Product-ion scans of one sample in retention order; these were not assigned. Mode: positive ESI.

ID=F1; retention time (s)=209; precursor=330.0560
Ion m/z, rel. int.
330.0565, 999
324.0865, 79
311.2301, 37
311.1071, 116
309.1417, 51
307.2107, 67
293.0031, 53
289.0206, 88
253.0731, 63
252.2002, 72
250.9806, 49
248.0555, 51
247.0489, 53
231.9924, 42
214.9163, 46
214.0862, 60
207.0295, 67
201.9619, 100
185.0502, 58
184.9524, 39
178.0029, 51
173.0598, 121
156.0808, 74
127.0493, 60
93.0572, 90
92.0498, 49
//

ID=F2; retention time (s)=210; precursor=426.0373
Ion m/z, rel. int.
426.0392, 999
392.1246, 38
385.9911, 93
385.0519, 54
369.0208, 47
330.0328, 52
329.0277, 516
328.9668, 54
321.1918, 38
311.0135, 407
295.0680, 49
275.0640, 42
247.0565, 304
242.9502, 36
232.9249, 36
183.0805, 73
181.0753, 38
163.0723, 38
157.0155, 96
156.0836, 50
156.0100, 847
154.1054, 59
141.0183, 42
140.0111, 36
128.8540, 46
117.0261, 60
108.0434, 52
99.9887, 36
//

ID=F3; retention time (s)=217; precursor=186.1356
Ion m/z, rel. int.
186.1329, 86
181.9481, 67
181.1244, 205
168.1346, 96
164.1184, 195
163.1157, 999
162.0535, 102
153.0994, 90
146.1072, 163
145.1024, 240
143.9567, 51
127.0889, 109
126.0958, 93
125.9736, 67
120.0473, 80
103.0547, 83
102.9689, 93
95.0178, 102
79.0198, 86
75.0258, 86
//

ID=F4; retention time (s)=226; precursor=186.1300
Ion m/z, rel. int.
186.1288, 137
184.0344, 69
181.1233, 777
163.1143, 999
159.0085, 69
145.1076, 167
127.0937, 263
121.0616, 44
114.9735, 71
113.0954, 71
93.0369, 159
79.0207, 137
75.0260, 74
//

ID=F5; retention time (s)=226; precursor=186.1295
Ion m/z, rel. int.
186.1307, 164
181.9511, 58
181.1245, 202
179.9821, 67
171.0118, 52
165.1119, 78
164.9868, 63
164.1167, 78
163.1151, 999
162.9685, 67
162.9414, 49
145.1027, 195
139.0850, 56
131.9728, 49
129.0937, 63
127.0968, 164
121.0656, 54
107.0527, 47
99.0622, 47
98.9857, 47
93.0368, 76
75.0249, 60
//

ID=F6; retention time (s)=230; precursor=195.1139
Ion m/z, rel. int.
195.1148, 999
139.0568, 57
135.0470, 132
89.0584, 144
//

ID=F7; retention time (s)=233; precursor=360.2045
Ion m/z, rel. int.
360.2024, 999
355.2400, 488
345.9444, 535
339.2197, 651
337.2120, 604
336.9092, 790
332.8864, 511
332.0802, 418
330.1967, 511
325.8604, 535
313.2042, 488
308.9052, 395
236.9360, 488
236.0719, 813
204.9436, 372
169.0482, 627
167.1086, 697
157.0083, 627
145.1099, 535
//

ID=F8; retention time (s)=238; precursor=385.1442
Ion m/z, rel. int.
385.1470, 999
383.2080, 51
365.1898, 32
343.2072, 64
339.8520, 34
339.0255, 42
333.8526, 40
325.0422, 38
319.1702, 47
318.9915, 44
308.0037, 49
296.0752, 40
262.0693, 91
237.0811, 38
236.2362, 57
221.0883, 40
214.0963, 312
210.9610, 45
210.8649, 49
204.0477, 44
200.1203, 110
199.1211, 70
198.1014, 441
189.1647, 38
186.0959, 57
166.1250, 64
131.0847, 40
//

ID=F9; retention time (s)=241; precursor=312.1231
Ion m/z, rel. int.
312.1234, 999
309.8254, 62
306.9048, 67
285.0633, 40
284.0904, 172
272.9621, 62
270.7990, 80
266.0767, 60
257.0886, 87
256.0563, 60
246.1480, 75
222.0888, 47
212.1110, 70
212.0734, 140
194.0751, 52
191.9658, 80
185.0612, 55
184.0750, 60
173.0580, 60
170.9146, 65
156.0729, 60
149.9797, 60
130.0665, 55
109.1021, 65
93.0326, 65
//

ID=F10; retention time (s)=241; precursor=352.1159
Ion m/z, rel. int.
352.1161, 999
350.0667, 53
348.9254, 51
337.9840, 53
335.2778, 40
335.0715, 42
334.1326, 63
334.0947, 44
332.9564, 53
328.9010, 42
328.1640, 53
323.9085, 83
318.0214, 55
317.8699, 49
316.1553, 91
307.0114, 53
304.8241, 51
265.7727, 42
263.1301, 59
253.0214, 71
245.9395, 93
230.9003, 42
229.9434, 49
227.0157, 44
203.0432, 51
135.0788, 49
116.9609, 61
90.0644, 51
//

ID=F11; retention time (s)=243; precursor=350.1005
Ion m/z, rel. int.
350.1027, 999
347.3843, 50
347.0114, 69
325.1330, 40
321.1927, 35
320.8190, 56
315.0097, 40
307.0023, 61
302.0342, 56
293.9643, 33
293.1877, 81
282.8368, 58
275.8096, 46
275.0348, 33
265.1394, 35
251.0865, 44
236.2074, 63
227.9273, 71
216.0750, 46
209.1888, 38
190.9534, 54
181.0873, 75
161.0209, 50
154.9909, 38
151.1147, 48
100.9686, 58
//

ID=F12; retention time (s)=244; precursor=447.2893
Ion m/z, rel. int.
447.2912, 999
445.2704, 46
442.2304, 76
432.9412, 76
418.9633, 122
391.2295, 63
388.0309, 51
359.2413, 76
352.1014, 48
344.7574, 46
341.2465, 63
336.8912, 53
330.0372, 96
313.0898, 79
312.1244, 66
266.1753, 63
262.9451, 46
//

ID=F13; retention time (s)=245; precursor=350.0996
Ion m/z, rel. int.
350.1021, 999
347.9191, 77
343.9594, 93
339.0014, 97
335.0507, 68
327.9917, 193
319.8306, 137
318.1950, 97
312.1178, 105
306.0704, 64
277.0148, 121
264.1597, 68
261.8944, 97
249.1156, 68
247.1452, 68
239.1411, 85
232.9201, 81
212.0710, 93
205.1962, 72
191.1026, 97
173.0325, 109
171.0842, 109
//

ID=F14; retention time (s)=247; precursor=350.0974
Ion m/z, rel. int.
350.0998, 999
345.0279, 74
334.1100, 92
324.8421, 46
315.3745, 58
308.9760, 45
306.0611, 53
305.8531, 38
240.1238, 36
211.9567, 50
182.9733, 38
178.8620, 38
157.9470, 28
127.0343, 43
//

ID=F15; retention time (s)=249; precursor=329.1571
Ion m/z, rel. int.
329.1583, 999
327.2142, 23
325.8605, 26
317.1689, 30
311.3006, 34
306.8565, 29
303.8273, 22
300.0891, 122
299.8607, 30
289.0259, 26
285.0948, 29
284.1599, 35
284.0942, 78
283.1467, 62
283.0725, 23
282.0780, 72
263.1976, 26
246.9201, 29
217.0750, 30
198.0858, 42
183.0181, 33
179.1400, 30
178.1116, 27
142.9867, 30
108.0440, 33
//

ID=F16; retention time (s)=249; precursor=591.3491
Ion m/z, rel. int.
279.1941, 124
278.1908, 999
233.1320, 157
218.0945, 23
204.1058, 25
191.0791, 23
155.0878, 45
118.0751, 24
117.0707, 21
//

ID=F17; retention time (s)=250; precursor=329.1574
Ion m/z, rel. int.
329.1592, 999
327.1389, 63
294.2096, 44
285.9787, 36
284.0952, 44
283.1565, 184
281.8234, 42
263.8902, 71
260.0038, 59
258.1634, 44
211.1027, 63
206.0416, 47
205.1182, 47
203.0196, 47
//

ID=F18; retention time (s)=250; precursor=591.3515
Ion m/z, rel. int.
280.1959, 22
279.1940, 192
278.1904, 999
233.1323, 161
218.1094, 54
191.0854, 38
117.0679, 25
//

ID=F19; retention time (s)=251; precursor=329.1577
Ion m/z, rel. int.
329.1574, 999
327.2359, 85
326.7129, 53
325.8252, 68
309.0399, 56
295.1175, 85
284.1002, 62
283.0824, 59
265.0597, 47
231.0531, 74
207.1281, 112
138.1026, 77
115.0774, 65
//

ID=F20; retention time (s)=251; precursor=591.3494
Ion m/z, rel. int.
280.1979, 24
279.1934, 270
278.1902, 999
234.1419, 33
233.1313, 114
218.1109, 27
205.0998, 26
191.0851, 39
//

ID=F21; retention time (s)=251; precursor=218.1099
Ion m/z, rel. int.
218.1086, 999
215.0836, 164
212.9525, 84
204.0913, 89
203.0730, 120
202.0774, 222
194.9984, 111
162.9005, 75
134.8795, 93
118.9656, 93
105.0347, 71
99.0758, 120
98.9843, 80
//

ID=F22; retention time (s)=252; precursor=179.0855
Ion m/z, rel. int.
179.0832, 999
177.0775, 134
176.0619, 247
171.1034, 189
154.9401, 69
119.0452, 200
114.9524, 84
//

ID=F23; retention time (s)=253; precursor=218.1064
Ion m/z, rel. int.
218.1093, 999
206.9745, 146
203.0866, 333
201.8730, 208
200.0414, 180
195.0207, 319
190.9640, 153
190.0286, 222
175.0274, 146
170.9277, 222
//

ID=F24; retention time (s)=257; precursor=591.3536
Ion m/z, rel. int.
280.2083, 20
279.1928, 299
278.1905, 999
233.1339, 105
218.1060, 28
205.1026, 34
197.0237, 25
192.0869, 36
191.0851, 80
179.0838, 29
117.0687, 25
105.0723, 60
//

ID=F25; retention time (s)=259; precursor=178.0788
Ion m/z, rel. int.
178.0800, 999
155.9769, 110
149.9823, 131
122.0169, 94
120.9571, 105
119.0507, 246
118.9225, 136
118.0363, 141
114.9732, 141
98.9652, 146
91.0358, 178
//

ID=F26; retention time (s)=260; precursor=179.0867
Ion m/z, rel. int.
179.0850, 999
168.0761, 90
163.9668, 72
154.9997, 85
154.9399, 53
149.9899, 69
119.0486, 64
77.0018, 109
//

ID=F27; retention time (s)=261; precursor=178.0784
Ion m/z, rel. int.
178.0769, 999
176.0616, 82
168.9137, 59
154.9381, 63
153.9316, 52
142.9963, 54
133.0165, 42
120.0545, 63
119.0497, 71
118.9211, 45
//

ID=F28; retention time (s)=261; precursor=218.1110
Ion m/z, rel. int.
218.1081, 999
215.0842, 181
213.0217, 118
203.0837, 582
202.0787, 479
192.0879, 74
174.1011, 63
141.0705, 88
//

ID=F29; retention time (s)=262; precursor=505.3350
Ion m/z, rel. int.
505.3356, 999
499.5300, 36
487.2360, 39
457.1874, 51
454.0270, 24
437.0588, 37
436.0015, 25
427.0341, 34
409.4719, 39
380.9128, 39
327.0042, 24
311.2209, 37
268.0196, 40
238.0159, 39
236.1050, 46
235.0345, 27
210.9635, 37
203.0539, 36
133.0860, 30
//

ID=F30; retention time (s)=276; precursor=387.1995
Ion m/z, rel. int.
387.1989, 999
384.8635, 20
383.3880, 24
366.8685, 41
342.1996, 21
342.1727, 20
341.1857, 114
332.0175, 31
328.8790, 27
289.1147, 27
287.1067, 26
285.1671, 33
250.0536, 18
229.1320, 22
221.0602, 20
179.1466, 34
136.9299, 29
126.0270, 28
120.9839, 21
95.0497, 23
92.0941, 24
//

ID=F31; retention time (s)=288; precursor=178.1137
Ion m/z, rel. int.
172.9511, 803
166.1037, 678
119.0508, 999
114.9534, 500
91.0551, 428
//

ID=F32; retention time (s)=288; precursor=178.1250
Ion m/z, rel. int.
178.1232, 999
152.9668, 54
151.0748, 74
142.0191, 68
141.0040, 77
135.9116, 51
121.0632, 62
120.0478, 77
119.0486, 312
91.0540, 172
//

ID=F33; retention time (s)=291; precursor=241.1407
Ion m/z, rel. int.
241.1413, 999
231.9556, 124
214.1592, 112
211.8634, 96
183.9369, 51
163.0300, 73
157.0220, 115
142.0695, 109
119.0614, 86
109.1008, 80
97.1023, 77
//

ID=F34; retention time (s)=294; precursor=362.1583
Ion m/z, rel. int.
362.1567, 999
358.0877, 59
335.2711, 50
334.1670, 130
334.1379, 59
327.8693, 71
316.8346, 153
316.0592, 91
310.2599, 62
307.1412, 56
306.1263, 80
292.9560, 62
289.1722, 100
275.1155, 50
257.1278, 59
246.1168, 168
230.1263, 127
229.0733, 91
228.0753, 65
226.0497, 94
223.1180, 77
222.1110, 53
213.0378, 88
204.1066, 74
187.0026, 77
173.0802, 115
158.0985, 91
81.0690, 97
//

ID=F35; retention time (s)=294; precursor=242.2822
Ion m/z, rel. int.
242.2850, 999
223.0263, 77
157.0726, 51
128.9505, 51
85.1012, 93
//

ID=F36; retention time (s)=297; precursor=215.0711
Ion m/z, rel. int.
212.1113, 261
206.0742, 704
204.7712, 182
204.0723, 193
200.0416, 579
197.1105, 261
196.1114, 465
193.9580, 227
191.0365, 443
184.1091, 999
169.9539, 261
167.0608, 193
151.9377, 375
149.9463, 227
131.9759, 511
113.9619, 295
111.9821, 363
97.9713, 318
97.0041, 318
//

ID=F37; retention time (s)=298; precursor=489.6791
Ion m/z, rel. int.
489.6792, 999
388.1068, 86
378.0882, 19
360.0749, 25
343.1216, 83
342.1184, 749
335.1004, 44
334.0967, 233
333.1134, 251
329.1065, 25
328.1023, 282
319.0993, 74
317.0878, 43
316.0858, 247
314.0874, 114
305.0835, 20
299.0783, 34
298.0761, 130
288.0905, 20
286.1072, 47
280.0652, 49
270.1025, 17
269.0999, 109
268.0972, 668
213.1117, 27
212.1074, 115
185.1151, 22
184.1116, 113
//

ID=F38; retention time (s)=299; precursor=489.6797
Ion m/z, rel. int.
489.6793, 999
389.1120, 13
388.1072, 57
344.1163, 18
343.1216, 54
342.1185, 592
335.1014, 22
334.0976, 133
333.3240, 13
333.1148, 183
329.1045, 26
328.1023, 242
319.0984, 41
317.0896, 21
316.0858, 103
314.0865, 83
305.0847, 18
298.0764, 76
286.1093, 22
280.0647, 33
269.1015, 85
268.0974, 414
212.1074, 45
184.1129, 37
//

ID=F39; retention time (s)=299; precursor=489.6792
Ion m/z, rel. int.
489.6798, 999
389.1117, 16
388.1099, 73
378.0858, 22
360.0752, 16
344.1170, 19
343.1214, 67
342.1186, 642
335.1012, 38
334.0964, 200
333.1142, 208
329.1068, 30
328.1025, 256
319.0988, 58
317.0902, 28
316.0857, 200
314.0876, 96
305.0829, 16
299.0775, 21
298.0755, 96
288.0893, 16
286.1069, 30
280.0659, 41
269.1006, 109
268.0973, 606
213.1125, 18
212.1081, 89
184.1126, 93
//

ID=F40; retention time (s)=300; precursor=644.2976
Ion m/z, rel. int.
491.1825, 21
490.6825, 83
490.1814, 327
489.6795, 592
388.1075, 37
343.1202, 30
342.1183, 354
337.1238, 30
336.1212, 999
334.0976, 51
333.1144, 123
328.1027, 104
319.0983, 26
316.0862, 60
315.1422, 94
314.1389, 456
314.0869, 62
308.0895, 23
298.0762, 37
286.1085, 52
269.1006, 161
268.0972, 976
212.1071, 50
184.1122, 51
//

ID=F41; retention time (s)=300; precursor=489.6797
Ion m/z, rel. int.
489.6794, 999
388.1075, 33
360.0768, 10
344.1169, 7
343.1194, 34
342.1181, 343
335.1005, 20
334.0969, 112
333.1142, 123
329.1058, 14
328.1014, 132
319.0981, 31
317.0908, 20
316.0858, 113
314.0863, 49
305.0850, 8
298.0766, 51
288.0909, 7
286.1069, 17
280.0645, 21
270.1022, 9
269.1008, 52
268.0976, 281
242.1159, 7
212.1079, 48
184.1118, 40
//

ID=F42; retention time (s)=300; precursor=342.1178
Ion m/z, rel. int.
342.1145, 295
334.0975, 78
333.8555, 38
333.1543, 36
333.1148, 138
332.9768, 30
332.0593, 49
328.0986, 54
327.0823, 108
317.0860, 26
316.0880, 77
315.1159, 25
314.0878, 116
314.0563, 25
301.9810, 28
298.0737, 52
286.1064, 124
284.1917, 37
284.0464, 29
274.0618, 25
271.0898, 39
270.1033, 29
269.1009, 123
268.0982, 999
240.2331, 25
214.9662, 33
212.1070, 258
184.1131, 249
//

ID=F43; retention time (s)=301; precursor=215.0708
Ion m/z, rel. int.
215.0698, 939
213.1064, 222
212.1049, 989
209.0365, 262
207.0434, 504
200.0395, 797
199.0421, 212
193.9357, 252
185.1193, 373
184.1115, 999
169.9226, 363
168.8686, 252
167.0743, 272
160.0092, 212
149.9398, 182
131.9734, 282
85.9294, 212
//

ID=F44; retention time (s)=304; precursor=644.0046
Ion m/z, rel. int.
644.0048, 168
623.0288, 59
613.1230, 99
603.0526, 66
595.9910, 79
587.0555, 56
577.9492, 69
570.0707, 89
556.9886, 82
553.4152, 131
553.3370, 66
529.0031, 82
509.0104, 92
477.2749, 85
425.0840, 59
396.2379, 76
357.0334, 79
354.1209, 62
354.0925, 79
336.1199, 999
314.1339, 200
268.0981, 223
242.9820, 85
233.1714, 95
225.0116, 53
219.0973, 66
179.0120, 69
136.0078, 89
//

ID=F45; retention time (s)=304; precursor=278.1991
Ion m/z, rel. int.
251.1153, 243
246.9188, 268
234.1301, 219
233.1279, 500
218.1122, 840
207.1168, 207
206.9459, 329
205.1007, 999
204.0953, 512
203.1040, 304
200.9814, 317
191.0843, 986
179.0841, 463
170.9140, 438
155.0884, 378
145.0075, 195
117.0716, 353
115.0503, 317
108.0437, 256
105.0717, 865
91.0550, 292
//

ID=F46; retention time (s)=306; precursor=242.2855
Ion m/z, rel. int.
242.2856, 999
188.9869, 45
129.0480, 36
//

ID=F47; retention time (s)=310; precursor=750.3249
Ion m/z, rel. int.
706.0186, 28
691.1444, 21
667.0160, 27
652.1469, 21
606.1114, 32
531.9238, 27
494.7808, 36
438.1981, 47
437.1862, 368
419.9852, 25
410.1758, 36
338.1261, 71
337.1285, 262
337.0634, 25
336.1208, 999
335.8283, 38
304.9076, 28
298.1414, 32
284.8894, 26
260.9577, 23
193.1013, 33
188.8680, 44
151.0311, 23
133.0904, 27
97.0611, 25
//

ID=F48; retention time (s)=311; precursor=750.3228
Ion m/z, rel. int.
747.5660, 35
732.0886, 29
730.9640, 45
692.0510, 32
659.0333, 31
629.0450, 34
586.7411, 44
551.1233, 37
536.9911, 29
523.9835, 42
491.0832, 55
475.2762, 68
438.1959, 52
438.1537, 34
437.1935, 102
406.0140, 45
391.0563, 34
338.1201, 52
337.1321, 118
336.1889, 26
336.1207, 999
334.1034, 35
308.0906, 26
291.9412, 35
282.1666, 27
269.0942, 32
162.9978, 32
120.0802, 40
//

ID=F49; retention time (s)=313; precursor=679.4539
Ion m/z, rel. int.
679.4566, 999
677.4181, 86
677.1807, 83
676.5305, 58
676.4067, 53
661.7662, 44
660.5641, 67
657.1553, 75
649.0748, 50
638.9238, 61
619.0839, 61
614.0102, 50
606.5361, 58
600.1211, 75
595.0009, 64
581.0422, 75
546.0235, 47
523.0599, 50
485.2500, 50
436.1853, 72
397.0526, 61
336.1138, 128
324.0314, 89
322.1031, 55
196.9033, 69
195.0631, 64
181.0885, 55
179.9805, 80
//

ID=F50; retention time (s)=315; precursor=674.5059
Ion m/z, rel. int.
674.4964, 999
658.4667, 146
657.4698, 199
657.4278, 137
630.9914, 88
626.0486, 102
612.6217, 181
608.7433, 80
588.9862, 80
548.8549, 115
540.9337, 80
514.7888, 93
499.1952, 88
473.0959, 102
465.3515, 97
408.3812, 133
405.8141, 88
363.2180, 177
358.1552, 124
292.2111, 133
262.8542, 80
233.1762, 119
219.1584, 119
175.1326, 155
154.9876, 97
117.0923, 208
99.0785, 88
93.0707, 119
//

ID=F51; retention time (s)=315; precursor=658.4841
Ion m/z, rel. int.
620.8916, 55
599.7115, 75
582.4362, 46
560.6271, 48
523.3738, 93
520.7542, 73
515.3231, 77
509.8429, 46
493.2480, 46
483.3535, 52
458.9225, 77
425.3347, 75
417.0224, 61
408.3040, 50
406.4012, 66
349.2567, 64
310.1332, 50
292.2208, 86
265.0031, 52
233.1679, 162
231.1558, 61
190.9694, 66
175.1317, 489
156.0145, 57
124.9918, 82
118.0981, 141
117.0909, 999
99.0787, 73
//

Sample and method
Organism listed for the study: Homo sapiens
Mass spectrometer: maXis
Study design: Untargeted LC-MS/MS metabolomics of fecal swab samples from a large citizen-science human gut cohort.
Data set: AmericanGut3K dataset
Keywords: Fecal
